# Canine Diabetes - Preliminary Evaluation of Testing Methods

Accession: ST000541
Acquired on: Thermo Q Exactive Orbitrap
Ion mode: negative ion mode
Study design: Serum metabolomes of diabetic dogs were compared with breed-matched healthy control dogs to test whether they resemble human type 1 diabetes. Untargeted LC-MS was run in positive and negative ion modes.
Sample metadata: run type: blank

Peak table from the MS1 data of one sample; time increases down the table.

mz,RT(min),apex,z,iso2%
162.0674,14.28,3.8e4,-,-
134.0725,14.28,3.7e4,-,-
177.0780,14.28,3.7e4,-,-
117.0626,14.28,3.6e4,-,-
158.0472,14.28,3.4e4,-,-
202.0731,14.28,3.4e4,-,-
137.0355,14.28,3.2e4,-,-
189.0781,14.28,3.1e4,-,-
144.0567,14.28,3.0e4,-,-
160.0516,14.28,2.9e4,-,-
146.0361,14.28,2.7e4,-,-
160.0629,14.28,2.7e4,-,-
108.0567,14.28,2.6e4,-,-
184.0628,14.28,2.6e4,-,-
173.0467,14.28,2.5e4,-,-
188.0577,14.28,2.5e4,-,-
293.1787,14.31,1.4e5,-,-
116.8947,14.31,1.2e5,-,-
90.9802,14.31,3.1e4,-,-
242.9434,14.31,2.9e4,-,-
103.9369,14.31,2.7e4,-,-
269.2124,14.32,2.5e4,-,-
128.9285,14.32,4.2e4,-,-
199.8508,14.32,1.2e5,-,-
176.8432,14.32,2.8e4,-,-
116.9620,14.33,1.2e5,-,-
117.0604,14.33,4.1e4,-,-
135.9026,14.34,3.3e4,-,-
186.9140,14.34,2.7e4,-,-
354.8287,14.34,2.9e4,-,-
164.9274,14.34,2.9e4,-,-
116.8951,14.35,1.3e5,-,-
300.2624,14.35,4.0e4,-,-
90.9804,14.35,3.1e4,-,-
130.8779,14.35,3.0e4,-,-
80.0249,14.35,3.1e4,-,-
125.0357,14.36,3.6e4,-,-
175.0623,14.36,3.1e4,-,-
291.1603,14.37,3.2e4,-,-
812.5833,14.38,5.7e4,-,-
116.7952,14.38,5.5e4,-,-
117.0607,14.39,6.3e4,-,-
116.7986,14.39,4.3e4,-,-
284.8413,14.39,3.4e4,-,-
116.9618,14.39,1.3e5,-,-
818.5389,14.39,4.4e4,-,-
813.5856,14.40,3.3e4,-,-
792.5343,14.40,4.2e4,-,-
238.9130,14.40,2.7e4,-,-
159.0673,14.41,3.9e4,-,-
134.0725,14.41,3.5e4,-,-
261.8618,14.41,3.1e4,-,-
806.5829,14.41,4.3e4,-,-
928.5266,14.42,2.9e4,-,-
104.0251,14.42,5.9e4,-,-
149.0466,14.42,5.1e4,-,-
175.0624,14.42,4.0e4,-,-
82.0294,14.42,3.4e4,-,-
113.0355,14.42,3.1e4,-,-
82.0406,14.42,3.0e4,-,-
117.0601,14.43,4.7e4,-,-
90.9800,14.43,3.1e4,-,-
116.8947,14.44,1.3e5,-,-
367.2463,14.45,4.3e4,-,-
116.7974,14.45,3.9e4,-,-
538.1270,14.45,8.4e4,-,-
158.9408,14.45,5.2e4,-,-
222.8469,14.45,2.5e4,-,-
91.0297,14.45,1.1e5,-,-
107.0250,14.45,8.9e4,-,-
149.0467,14.45,6.2e4,-,-
104.0251,14.45,6.2e4,-,-
117.0200,14.45,5.9e4,-,-
95.0248,14.45,5.2e4,-,-
147.0674,14.45,4.6e4,-,-
125.0358,14.45,4.5e4,-,-
97.0406,14.45,4.1e4,-,-
82.0294,14.45,4.0e4,-,-
186.0784,14.45,3.7e4,-,-
144.0565,14.45,3.5e4,-,-
140.0467,14.45,3.4e4,-,-
158.0470,14.45,3.1e4,-,-
80.0249,14.45,3.0e4,-,-
121.0406,14.45,3.0e4,-,-
83.9301,14.46,3.3e4,-,-
164.0465,14.46,3.1e4,-,-
100.9052,14.46,2.8e4,-,-
116.9620,14.46,1.4e5,-,-
145.0870,14.47,2.4e4,-,-
833.6099,14.48,5.7e4,1,-
895.5517,14.48,5.4e4,-,-
124.0277,14.48,2.6e4,-,-
288.8366,14.49,3.2e4,-,-
127.0514,14.49,3.2e4,-,-
288.9410,14.50,3.4e4,-,-
286.9438,14.50,3.6e4,-,-
257.2122,14.50,2.7e4,-,-
138.0672,14.51,4.0e4,-,-
114.0196,14.51,3.5e4,-,-
172.0629,14.51,3.4e4,-,-
186.0785,14.51,3.0e4,-,-
119.0249,14.51,4.1e4,-,-
140.0467,14.51,3.1e4,-,-
269.2122,14.52,2.8e4,-,-
305.1757,14.52,3.2e4,-,-
150.9163,14.53,7.1e4,-,-
773.5823,14.53,4.2e4,-,-
882.6168,14.53,3.4e4,-,-
116.7981,14.54,4.2e4,-,-
116.9604,14.55,1.1e5,-,-
112.9987,14.55,1.1e5,-,-
147.9268,14.55,7.5e4,-,-
117.0600,14.56,9.5e4,-,-
816.5825,14.56,4.9e4,-,-
839.6004,14.56,4.5e4,-,-
116.7952,14.56,9.4e4,-,-
116.8952,14.57,1.5e5,-,-
90.9805,14.57,3.3e4,-,-
902.5159,14.57,2.8e4,-,-
261.8618,14.57,2.6e4,-,-
871.5559,14.57,2.6e4,-,-
367.2462,14.57,2.5e4,-,-
816.5271,14.58,4.4e4,-,-
215.8570,14.58,3.7e4,-,-
90.0093,14.58,2.7e4,-,-
177.0782,14.58,2.6e4,-,-
109.0041,14.58,2.4e4,-,-
116.9639,14.58,8.6e4,-,-
104.0251,14.59,4.2e4,-,-
82.0294,14.59,3.4e4,-,-
88.0036,14.59,3.3e4,-,-
80.0249,14.59,3.2e4,-,-
117.0626,14.59,6.8e4,-,-
801.5479,14.59,2.7e4,-,-
894.5477,14.60,9.1e4,-,-
295.2278,14.60,4.1e4,-,-
257.8581,14.61,5.6e4,-,-
794.5434,14.61,2.4e4,-,-
337.2053,14.61,3.5e4,-,-
539.1293,14.61,3.0e4,-,-
134.0724,14.61,4.2e4,-,-
354.8285,14.61,3.4e4,-,-
190.0734,14.61,2.5e4,-,-
119.0248,14.62,4.5e4,-,-
141.0669,14.62,3.6e4,-,-
175.0624,14.62,3.6e4,-,-
83.9301,14.62,3.5e4,-,-
896.5608,14.62,4.0e4,-,-
920.5635,14.62,4.1e4,-,-
162.8424,14.62,3.1e4,-,-
817.5839,14.62,2.6e4,-,-
186.0784,14.63,4.2e4,-,-
164.0464,14.63,3.7e4,-,-
194.9736,14.63,2.9e4,-,-
222.8469,14.63,2.5e4,-,-
200.8509,14.63,2.6e4,-,-
568.3620,14.64,2.6e4,-,-
117.0607,14.65,1.1e5,-,-
112.9986,14.65,1.1e5,-,-
838.5984,14.65,7.6e4,-,-
876.5006,14.65,4.1e4,-,-
171.9318,14.66,2.4e4,-,-
297.2433,14.66,3.4e4,-,-
179.9026,14.66,2.5e4,-,-
184.0628,14.66,2.5e4,-,-
874.4899,14.67,7.6e4,-,-
164.8388,14.67,3.4e4,-,-
116.9623,14.68,1.5e5,-,-
900.5015,14.68,7.1e4,-,-
130.8778,14.68,3.1e4,-,-
766.5380,14.68,2.9e4,-,-
764.5223,14.69,2.4e4,-,-
333.2201,14.69,3.3e4,-,-
117.0602,14.69,1.3e5,-,-
91.0937,14.69,2.5e4,-,-
132.0566,14.70,1.3e5,-,-
134.0359,14.70,1.2e5,-,-
148.0516,14.70,1.0e5,-,-
159.0674,14.70,7.1e4,-,-
186.0784,14.70,6.5e4,-,-
147.0674,14.70,6.4e4,-,-
175.0623,14.70,5.6e4,-,-
161.0463,14.70,5.4e4,-,-
125.0358,14.70,5.0e4,-,-
134.0724,14.70,4.9e4,-,-
198.0782,14.70,4.3e4,-,-
140.0466,14.70,4.1e4,-,-
190.0732,14.70,3.9e4,-,-
203.9389,14.70,3.8e4,-,-
173.0828,14.70,3.7e4,-,-
155.0363,14.70,3.7e4,-,-
111.0198,14.70,3.7e4,-,-
184.0628,14.70,3.7e4,-,-
121.0405,14.70,3.7e4,-,-
162.0673,14.70,3.6e4,-,-
189.0780,14.70,3.4e4,-,-
194.9736,14.70,3.0e4,-,-
144.0566,14.70,3.0e4,-,-
202.0733,14.70,2.9e4,-,-
161.0830,14.70,2.7e4,-,-
187.0624,14.70,2.5e4,-,-
173.0465,14.70,2.5e4,-,-
95.0249,14.70,4.2e4,-,-
792.5318,14.70,4.2e4,-,-
851.5637,14.70,2.9e4,-,-
125.9290,14.70,2.6e4,-,-
179.0567,14.70,2.5e4,-,-
116.7949,14.70,1.2e5,-,-
82.0406,14.70,2.9e4,-,-
116.8947,14.71,1.4e5,-,-
80.0249,14.71,3.4e4,-,-
124.0277,14.71,2.8e4,-,-
116.7978,14.71,1.0e5,-,-
117.0626,14.71,8.1e4,-,-
90.0093,14.71,5.1e4,-,-
82.0294,14.71,4.2e4,-,-
813.5855,14.71,3.3e4,-,-
299.2590,14.72,1.1e5,1,-
329.2332,14.72,3.4e4,-,-
118.0409,14.73,1.3e5,-,-
117.0202,14.73,1.1e5,-,-
186.0785,14.73,6.9e4,-,-
175.0623,14.73,6.7e4,-,-
172.0629,14.73,6.0e4,-,-
104.0251,14.73,5.5e4,-,-
184.0628,14.73,5.1e4,-,-
120.0203,14.73,4.9e4,-,-
177.0781,14.73,4.8e4,-,-
155.0363,14.73,4.5e4,-,-
158.0470,14.73,4.4e4,-,-
121.0406,14.73,4.2e4,-,-
189.0779,14.73,4.2e4,-,-
162.0673,14.73,4.0e4,-,-
113.0355,14.73,3.9e4,-,-
191.0573,14.73,3.9e4,-,-
173.0464,14.73,3.7e4,-,-
214.0734,14.73,3.2e4,-,-
152.0465,14.73,3.0e4,-,-
133.0406,14.73,3.0e4,-,-
150.0308,14.73,2.9e4,-,-
205.9370,14.73,2.8e4,-,-
182.0470,14.73,2.6e4,-,-
881.6107,14.74,6.8e4,-,-
83.9301,14.74,3.5e4,-,-
146.0724,14.74,2.4e4,-,-
841.5792,14.76,4.7e4,-,-
137.0353,14.76,3.4e4,-,-
898.4911,14.76,1.6e5,-,-
116.8952,14.76,1.5e5,-,-
338.7608,14.76,2.8e4,-,-
117.0605,14.77,8.7e4,-,-
116.7951,14.78,8.9e4,-,-
123.0563,14.78,7.9e4,-,-
163.0625,14.78,1.4e5,-,-
148.0517,14.78,9.6e4,-,-
205.9661,14.78,9.5e4,-,-
171.0674,14.78,8.2e4,-,-
149.0466,14.78,7.3e4,-,-
138.0671,14.78,6.7e4,-,-
150.0672,14.78,6.2e4,-,-
108.0202,14.78,6.1e4,-,-
159.0675,14.78,6.1e4,-,-
186.0784,14.78,5.3e4,-,-
134.0724,14.78,5.2e4,-,-
191.0574,14.78,4.5e4,-,-
177.0781,14.78,4.4e4,-,-
198.0783,14.78,3.9e4,-,-
164.0465,14.78,3.8e4,-,-
140.0466,14.78,3.6e4,-,-
127.0514,14.78,3.5e4,-,-
205.9371,14.78,3.4e4,-,-
130.9363,14.78,3.3e4,-,-
109.0040,14.78,3.3e4,-,-
184.0627,14.78,3.2e4,-,-
189.0780,14.78,3.2e4,-,-
155.0363,14.78,3.1e4,-,-
121.0405,14.78,2.9e4,-,-
202.0733,14.78,2.9e4,-,-
190.0733,14.78,2.8e4,-,-
187.0624,14.78,2.8e4,-,-
135.0311,14.78,2.7e4,-,-
194.9735,14.78,2.5e4,-,-
223.7984,14.78,2.5e4,-,-
108.0397,14.78,2.4e4,-,-
116.9618,14.79,1.4e5,-,-
694.4544,14.79,3.4e4,-,-
297.2431,14.79,2.5e4,-,-
117.0629,14.79,4.0e4,-,-
885.5464,14.79,2.4e4,-,-
121.0042,14.79,2.8e4,-,-
817.5867,14.80,3.4e4,-,-
924.5064,14.80,7.3e4,-,-
333.2199,14.80,2.7e4,-,-
269.2121,14.81,3.3e4,-,-
190.0734,14.81,2.9e4,-,-
142.9820,14.81,2.6e4,-,-
175.8871,14.81,2.6e4,-,-
211.0462,14.81,2.6e4,-,-
241.0559,14.81,8.4e4,-,-
223.0278,14.81,7.9e4,-,-
901.5060,14.81,3.5e4,-,-
207.0510,14.81,2.5e4,-,-
240.0594,14.82,1.3e5,-,-
507.1216,14.82,6.4e4,1,-
285.0650,14.82,4.6e4,-,-
116.8948,14.82,1.4e5,-,-
925.5091,14.83,4.8e4,-,-
875.4922,14.83,4.5e4,-,-
116.9617,14.84,1.5e5,-,-
899.4943,14.84,1.0e5,-,-
117.0602,14.84,9.2e4,-,-
339.1996,14.84,8.7e4,-,-
345.1856,14.84,7.8e4,1,-
311.2015,14.84,3.5e4,-,-
921.5678,14.84,2.6e4,-,-
172.8705,14.84,2.4e4,-,-
116.7949,14.84,8.3e4,-,-
178.8423,14.84,2.7e4,-,-
116.7982,14.85,7.1e4,-,-
171.8314,14.85,7.0e4,-,-
818.5367,14.85,3.7e4,-,-
840.5758,14.85,6.4e4,-,-
195.9254,14.85,2.4e4,-,-
842.5449,14.86,2.6e4,-,-
116.8949,14.86,1.4e5,-,-
297.2432,14.87,2.7e4,-,-
175.0624,14.87,4.4e4,-,-
82.0294,14.87,4.3e4,-,-
120.0203,14.87,3.9e4,-,-
80.0250,14.87,3.9e4,-,-
135.0311,14.87,3.4e4,-,-
124.0277,14.87,2.6e4,-,-
123.0199,14.87,2.5e4,-,-
90.0093,14.87,5.8e4,-,-
117.0622,14.87,4.7e4,-,-
112.9986,14.88,9.4e4,-,-
299.2591,14.88,4.4e4,-,-
116.9619,14.88,1.5e5,1,-
113.0171,14.89,2.5e4,-,-
138.0671,14.90,5.5e4,-,-
191.0573,14.90,5.0e4,-,-
134.0724,14.90,4.9e4,-,-
149.0466,14.90,6.6e4,-,-
147.0673,14.90,5.3e4,-,-
186.0783,14.90,4.8e4,-,-
160.0516,14.90,3.3e4,-,-
190.0733,14.90,2.8e4,-,-
778.5609,14.90,2.5e4,-,-
116.8955,14.91,1.5e5,-,-
117.0600,14.92,7.9e4,-,-
116.7952,14.93,6.4e4,-,-
186.0785,14.93,6.1e4,-,-
175.0624,14.93,4.7e4,-,-
121.0405,14.93,3.3e4,-,-
155.0362,14.93,3.0e4,-,-
96.0564,14.93,2.8e4,-,-
140.0467,14.94,4.5e4,-,-
116.7983,14.94,4.0e4,-,-
198.0783,14.94,3.5e4,-,-
164.0465,14.94,3.2e4,-,-
162.0672,14.94,2.8e4,-,-
133.0406,14.94,2.8e4,-,-
202.0733,14.94,2.7e4,-,-
144.0565,14.94,3.4e4,-,-
191.0573,14.94,3.7e4,-,-
177.0781,14.94,3.1e4,-,-
124.0277,14.94,2.4e4,-,-
89.0239,14.95,6.2e4,-,-
818.5376,14.95,3.3e4,-,-
132.0566,14.96,1.6e5,-,-
90.0093,14.96,8.7e4,-,-
104.0251,14.96,8.6e4,-,-
147.0674,14.96,7.7e4,-,-
297.2432,14.96,6.3e4,1,-
119.0248,14.96,5.4e4,-,-
121.0406,14.96,4.9e4,-,-
95.0248,14.96,4.9e4,-,-
82.0294,14.96,4.3e4,-,-
177.0783,14.96,4.2e4,-,-
113.0355,14.96,4.1e4,-,-
189.0780,14.96,3.8e4,-,-
97.0406,14.96,3.1e4,-,-
183.0675,14.96,2.5e4,-,-
249.1495,14.97,8.2e4,1,-
164.0466,14.97,4.0e4,-,-
140.0467,14.97,3.2e4,-,-
158.0471,14.97,4.3e4,-,-
133.0406,14.97,2.8e4,-,-
213.0895,14.97,2.5e4,-,-
146.0472,14.97,2.5e4,-,-
188.0576,14.97,2.4e4,-,-
199.8049,14.98,3.0e4,-,-
877.5037,14.98,2.4e4,-,-
167.0362,14.98,2.4e4,-,-
197.8078,14.99,5.6e4,-,-
195.8109,14.99,4.8e4,-,-
125.0358,14.99,5.1e4,-,-
184.0627,14.99,3.3e4,-,-
127.0514,14.99,3.2e4,-,-
155.0363,14.99,3.0e4,-,-
